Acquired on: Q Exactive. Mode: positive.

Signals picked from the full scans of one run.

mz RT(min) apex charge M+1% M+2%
133.061 9.33 6.9e7 1 0 1
233.077 9.33 6.6e6 1 7 2
87.055 9.33 4.7e6 1 4 -
493.110 9.33 1.5e6 1 21 -
237.006 9.33 8.4e5 - - -
134.064 9.36 3.6e6 1 16 -
74.023 9.36 7.4e5 - - -
368.082 9.36 7.3e5 - - -
134.058 9.36 5.4e5 - - -
430.064 9.36 5.0e5 - - -
141.018 9.38 2.6e6 - - -
104.071 9.38 2.1e6 1 6 -
379.087 9.38 5.8e5 - - -
177.039 9.41 1.5e7 1 8 2
131.053 9.41 1.3e7 - - -
423.110 9.41 5.2e6 1 14 4
129.018 9.41 1.6e6 - - -
192.050 9.41 1.2e6 - - -
251.069 9.41 1.1e6 - - -
255.016 9.41 1.0e6 - - -
276.998 9.41 9.6e5 - - -
95.013 9.41 9.3e5 - - -
174.040 9.41 7.5e5 - - -
435.020 9.41 5.1e5 - - -
361.056 9.43 8.9e6 1 13 3
420.106 9.43 7.7e5 1 18 18
383.038 9.46 6.9e6 1 13 3
378.083 9.46 4.6e6 - - -
106.050 9.46 2.6e6 - - -
360.060 9.46 2.1e6 - - -
194.066 9.46 1.8e6 - - -
191.066 9.46 1.6e6 1 11 -
377.087 9.46 1.1e6 - - -
380.099 9.46 5.0e5 - - -
199.021 9.48 2.1e6 1 8 -
382.042 9.48 1.8e6 - - -
551.073 9.48 7.8e5 1 39 -
399.012 9.48 7.4e5 1 17 -
416.067 9.48 7.0e5 1 27 18
743.089 9.48 6.5e5 - - -
293.097 9.48 5.0e5 - - -
224.076 9.50 2.4e6 1 8 -
375.040 9.50 7.5e5 1 32 -
190.071 9.50 7.0e5 - - -
79.043 9.50 5.8e5 - - -
166.071 9.50 5.6e5 - - -
308.090 9.53 1.0e8 1 11 4
106.050 9.53 2.1e7 1 4 -
110.057 9.53 4.8e6 - - -
162.076 9.53 4.1e6 1 6 -
88.039 9.53 1.5e6 - - -
180.087 9.53 1.3e6 1 7 -
179.048 9.53 1.2e6 - - -
311.095 9.53 1.1e6 - - -
76.021 9.53 6.7e5 - - -
233.059 9.53 6.5e5 - - -
144.066 9.53 6.3e5 - - -
436.089 9.53 5.2e5 1 31 -
76.039 9.55 3.2e6 - - -
216.063 9.55 1.8e6 - - -
466.099 9.55 8.1e5 - - -
399.144 9.58 7.9e6 1 20 5
508.110 9.58 1.7e6 1 17 -
185.071 9.58 6.0e5 - - -
330.072 9.60 2.6e6 1 11 -
148.060 9.63 2.3e8 1 7 1
149.064 9.63 1.4e7 1 18 -
84.044 9.63 1.3e7 1 5 -
102.055 9.63 1.0e7 1 4 -
131.034 9.63 1.3e6 - - -
513.139 9.63 7.3e5 - - -
252.107 9.63 7.0e5 - - -
368.090 9.63 5.4e5 - - -
130.088 9.63 4.9e5 - - -
491.157 9.65 1.5e6 1 25 -
171.149 9.65 8.1e5 - - -
130.011 9.65 5.4e5 - - -
154.074 9.67 4.5e6 - - -
148.054 9.67 1.6e6 - - -
148.067 9.67 1.6e6 - - -
149.058 9.67 1.0e6 - - -
148.013 9.67 9.6e5 - - -
222.029 9.67 6.0e5 - - -
148.053 9.67 5.2e5 - - -
86.096 9.67 5.2e5 - - -
136.064 9.70 1.0e6 - - -
98.984 9.70 9.5e5 - - -
184.073 9.72 5.5e8 1 6 1
125.000 9.72 2.8e6 - - -
148.055 9.72 1.4e6 - - -
367.139 9.75 4.8e7 1 12 2
84.044 9.75 1.1e7 - - -
185.071 9.75 2.2e6 1 4 10
184.080 9.77 2.7e6 - - -
184.140 9.77 1.8e6 - - -
389.121 9.77 1.6e6 1 11 -
184.084 9.77 1.5e6 - - -
550.205 9.77 7.8e5 - - -
86.096 9.77 7.1e5 - - -
184.098 9.77 5.6e5 - - -
104.107 9.80 1.1e6 - - -
134.045 9.82 2.5e6 - - -
184.009 9.82 8.1e5 - - -
427.106 9.82 6.8e5 - - -
184.004 9.82 6.4e5 3 40 -
242.126 9.82 5.2e5 - - -
262.050 9.85 5.6e6 1 6 3
206.055 9.85 3.5e6 - - -
118.086 9.85 1.9e6 - - -
161.129 9.85 8.4e5 - - -
395.160 9.85 6.8e5 - - -
263.087 9.87 1.1e6 - - -
84.044 9.90 3.3e6 - - -
139.055 9.92 8.9e5 - - -
184.137 9.92 5.9e5 - - -
134.045 9.94 5.3e6 1 5 -
185.071 9.94 6.8e5 - - -
118.086 9.97 1.9e6 - - -
88.039 9.97 6.6e5 - - -
173.021 10.04 8.0e5 - - -
166.071 10.12 2.2e7 1 6 1
120.066 10.12 5.4e5 - - -
428.036 10.14 3.8e6 1 13 4
118.086 10.14 1.5e6 1 7 -
250.092 10.17 1.9e6 1 10 -
131.118 10.19 1.6e6 1 7 -
84.044 10.19 1.2e6 - - -
608.089 10.27 4.5e6 1 20 5
245.113 10.27 9.9e5 1 11 -
625.114 10.27 6.5e5 1 23 5
204.087 10.29 1.9e6 1 8 -
630.070 10.29 8.4e5 1 23 6
138.055 10.29 6.5e5 1 8 -
191.066 10.34 1.0e6 1 8 -
230.066 10.34 7.9e5 1 9 -
293.097 10.37 1.1e7 1 11 2
276.119 10.37 6.2e5 1 13 -
265.103 10.37 5.9e5 - - -
210.061 10.39 5.6e5 1 6 -
275.087 10.42 7.7e5 1 12 -
241.031 10.42 5.1e5 1 7 9
249.045 10.44 4.3e6 - - -
231.097 10.47 9.6e5 1 10 -
263.123 10.69 9.9e6 1 11 1
223.075 10.72 8.7e5 - - -
203.053 10.77 7.8e5 1 8 -
136.062 11.02 2.2e6 - - -
529.971 11.04 3.3e6 1 26 16
570.999 11.07 3.0e6 1 25 16
508.003 11.09 1.8e7 1 12 4
210.061 11.12 5.8e5 1 7 -
136.062 11.14 4.3e6 1 5 -
737.993 11.14 2.6e6 1 30 20
584.088 11.19 1.2e6 1 21 5
291.129 11.19 9.2e5 1 11 -
212.095 11.22 8.9e6 1 7 -
226.056 11.22 7.5e6 1 7 2
405.009 11.22 1.4e6 1 11 3
171.113 11.22 1.3e6 1 8 -
422.035 11.22 8.4e5 1 11 -
334.076 11.22 8.0e5 1 12 -
333.045 11.22 5.2e5 1 16 -
442.063 11.27 1.1e6 1 15 -
231.011 11.29 3.0e6 - - -
104.071 11.29 4.9e5 - - -
177.051 11.39 5.4e6 1 6 1
134.045 11.39 3.9e6 1 4 -
199.033 11.42 2.1e6 1 5 -
427.095 11.42 8.6e5 1 14 9
159.040 11.42 7.6e5 - - -
710.219 11.51 8.9e5 - - -
305.097 11.54 6.9e6 1 13 2
327.079 11.54 3.2e6 1 11 2
277.103 11.54 2.8e6 1 10 1
709.933 11.54 1.2e6 - - -
710.076 11.54 1.2e6 - - -
828.088 11.54 6.2e5 3 83 -
343.053 11.54 5.9e5 1 11 5
709.790 11.56 8.0e5 - - -
827.921 11.56 5.4e5 3 108 -
180.087 11.59 9.2e5 1 8 -
447.018 11.62 5.0e5 1 18 -
246.985 11.64 6.0e5 1 7 9
290.098 11.74 7.1e5 1 12 -
340.080 11.77 3.0e6 1 11 4
293.102 11.77 1.0e6 1 9 -
613.158 11.97 1.1e7 1 25 11
619.166 11.97 1.9e6 1 22 9
635.141 11.97 1.0e6 1 26 9
188.176 12.02 9.0e5 - - -
262.050 12.02 5.5e5 1 4 -
464.097 12.05 6.2e5 1 19 3
502.002 12.18 2.4e6 1 10 3
484.976 12.18 2.1e6 1 11 4
547.972 12.18 9.6e5 1 25 17
506.945 12.18 6.2e5 1 27 18
338.065 12.20 6.4e5 1 12 -
341.069 12.20 6.3e5 1 10 5
483.992 12.48 1.6e6 1 10 3
133.097 12.56 5.3e5 1 7 -
161.129 12.82 6.6e5 - - -
306.075 12.95 1.6e6 1 11 4
523.998 13.15 1.7e6 1 12 3
130.086 13.54 8.7e5 1 7 -
147.113 13.54 8.2e5 1 6 -
146.165 13.54 6.6e5 - - -
137.104 13.59 1.8e6 - - -
155.127 13.62 4.5e6 - - -
344.058 13.88 5.4e6 1 12 3
360.032 13.88 7.2e5 1 12 9
665.128 13.90 8.9e5 1 24 9
304.066 13.90 7.3e5 1 12 -
322.076 13.93 8.9e6 1 12 2
366.040 13.96 5.1e5 1 12 -
175.119 14.11 5.5e7 1 7 -
185.127 14.11 2.2e7 - - -
184.124 14.11 8.7e5 - - -
146.165 14.11 8.5e5 - - -
176.116 14.11 7.6e5 - - -
197.101 14.13 7.0e5 1 7 -
146.165 15.66 1.1e6 - - -
171.149 15.71 5.9e5 - - -
89.107 16.02 6.9e5 - - -
72.081 16.02 5.3e5 - - -
89.107 16.54 4.9e5 - - -
89.107 16.72 5.5e5 - - -
165.087 17.16 8.2e5 - - -
89.107 17.19 6.1e5 - - -
89.107 17.29 6.5e5 - - -
165.087 17.55 3.0e6 1 5 1
89.107 17.55 6.2e5 - - -
135.077 17.68 6.9e5 - - -
128.954 17.73 6.2e5 - - -
72.081 18.09 5.2e5 1 5 -
144.982 18.20 8.6e5 1 4 -
171.149 18.22 6.6e5 - - -
146.165 18.34 1.6e6 - - -
118.086 18.34 1.4e6 - - -
128.915 18.34 7.5e5 - - -
128.993 18.34 6.6e5 - - -
128.914 18.39 6.4e5 - - -
128.949 18.42 1.7e6 - - -
236.922 18.44 1.2e6 - - -
128.947 18.44 9.5e5 - - -
128.948 18.47 1.7e6 - - -
425.867 18.47 6.4e5 - - -
234.905 18.47 5.7e5 - - -
811.802 18.49 8.5e5 - - -
707.810 18.49 7.5e5 - - -
623.828 18.49 6.4e5 - - -
791.793 18.49 6.2e5 - - -
274.894 18.49 5.3e5 - - -
128.953 18.51 2.6e8 1 1 1
486.839 18.51 9.8e6 1 5 -
314.902 18.51 4.4e6 - - -
738.811 18.51 3.1e6 1 10 -
782.774 18.51 2.0e6 - - -
804.758 18.51 1.6e6 - - -
698.765 18.51 1.3e6 1 9 -
358.892 18.51 1.3e6 - - -
844.774 18.51 1.1e6 - - -
685.828 18.51 1.0e6 - - -
950.738 18.51 8.8e5 - - -
696.819 18.51 8.2e5 - - -
954.684 18.51 8.0e5 1 18 -
674.837 18.51 7.5e5 - - -
875.775 18.51 6.2e5 - - -
749.800 18.51 5.4e5 - - -
234.918 18.54 9.4e7 1 2 -
274.910 18.54 7.5e7 1 2 1
340.881 18.54 4.1e7 1 3 -
168.946 18.54 3.9e7 1 1 -
380.874 18.54 2.5e7 1 4 2
318.900 18.54 1.9e7 1 4 2
446.846 18.54 1.8e7 1 5 3
402.882 18.54 1.2e7 1 5 -
424.864 18.54 1.1e7 - - -
552.811 18.54 9.1e6 1 8 3
464.882 18.54 7.8e6 1 7 -
486.864 18.54 7.2e6 1 7 5
208.938 18.54 6.9e6 - - -
570.847 18.54 6.3e6 1 9 5
380.899 18.54 6.0e6 1 4 -
508.847 18.54 5.6e6 1 6 4
526.883 18.54 5.4e6 1 10 4
632.847 18.54 4.8e6 1 9 7
530.829 18.54 4.7e6 1 7 3
548.866 18.54 4.7e6 1 9 4
592.829 18.54 4.4e6 1 8 -
676.810 18.54 4.3e6 1 8 4
658.774 18.54 4.3e6 - - -
636.792 18.54 4.0e6 1 6 5
592.803 18.54 3.9e6 - - -
614.810 18.54 3.8e6 1 9 -
716.828 18.54 3.7e6 1 11 5
252.928 18.54 3.6e6 - - -
698.792 18.54 3.3e6 1 12 -
800.811 18.54 2.7e6 1 13 -
822.793 18.54 2.4e6 1 13 5
906.775 18.54 2.3e6 1 17 -
420.866 18.54 2.3e6 1 5 -
720.774 18.54 2.2e6 - - -
884.793 18.54 2.0e6 1 18 -
764.737 18.54 1.7e6 - - -
760.792 18.54 1.5e6 1 13 -
358.918 18.54 1.3e6 - - -
928.758 18.54 1.2e6 - - -
742.756 18.54 1.0e6 - - -
643.837 18.54 8.5e5 - - -
853.793 18.54 8.5e5 - - -
780.801 18.54 8.3e5 - - -
833.784 18.54 8.1e5 - - -
895.784 18.54 7.2e5 - - -
937.776 18.54 6.1e5 1 29 -
541.820 18.54 5.8e5 - - -
948.765 18.54 5.5e5 - - -
601.847 18.54 5.0e5 - - -
296.918 18.56 1.0e7 1 5 2
654.829 18.56 5.4e6 1 8 4
968.775 18.56 2.0e6 1 16 -
694.846 18.56 1.9e6 1 9 -
610.864 18.56 1.8e6 - - -
990.758 18.56 1.6e6 - - -
769.810 18.56 1.3e6 1 11 -
727.820 18.56 1.1e6 - - -
826.738 18.56 1.1e6 - - -
778.828 18.56 9.4e5 1 14 -
442.900 18.56 6.9e5 - - -
612.837 18.56 6.8e5 - - -
758.819 18.56 6.4e5 - - -
665.820 18.56 6.1e5 - - -
979.766 18.56 5.9e5 - - -
842.801 18.56 5.5e5 - - -
354.895 18.59 1.7e6 - - -
128.992 18.59 1.0e6 - - -
128.960 18.59 8.8e5 - - -
864.783 18.59 8.1e5 1 31 -
932.703 18.59 6.3e5 - - -
234.908 18.59 5.9e5 - - -
718.801 18.59 5.3e5 - - -
581.837 18.59 5.1e5 - - -
212.936 18.61 2.7e6 - - -
605.791 18.61 5.7e5 - - -
802.782 18.61 5.5e5 - - -
634.819 18.61 5.4e5 - - -
128.914 18.64 7.8e5 - - -
917.766 18.64 5.5e5 - - -
910.722 18.64 5.3e5 - - -
342.886 18.66 7.7e5 - - -
561.829 18.66 5.0e5 - - -
128.993 18.68 8.5e5 - - -
128.915 18.71 9.0e5 - - -
118.086 18.98 1.0e6 1 9 -
396.848 19.03 5.0e5 - - -
250.891 19.05 2.9e6 1 3 7
290.884 19.05 1.7e6 - - -
356.855 19.05 7.7e5 - - -
144.928 19.08 1.4e7 1 1 7
184.920 19.08 1.9e6 1 1 7
306.858 19.13 7.7e5 1 3 12
266.865 19.16 1.5e6 1 2 14
78.956 19.18 1.8e6 - - -
200.894 19.18 1.3e6 - - -
322.832 19.18 4.9e5 - - -
94.930 19.21 2.6e6 - - -
282.839 19.23 1.3e6 1 2 22
160.901 19.26 1.2e7 1 1 15
118.086 19.28 1.2e6 - - -
216.868 19.28 9.5e5 - - -
298.813 19.31 1.0e6 1 3 27
94.930 19.34 3.6e6 - - -
96.928 19.34 5.4e5 - - -
176.875 19.36 9.2e6 1 1 21
171.149 19.41 5.9e5 - - -
144.982 19.49 9.0e5 - - -
118.086 19.52 1.1e6 - - -
144.928 19.96 1.3e6 1 1 -
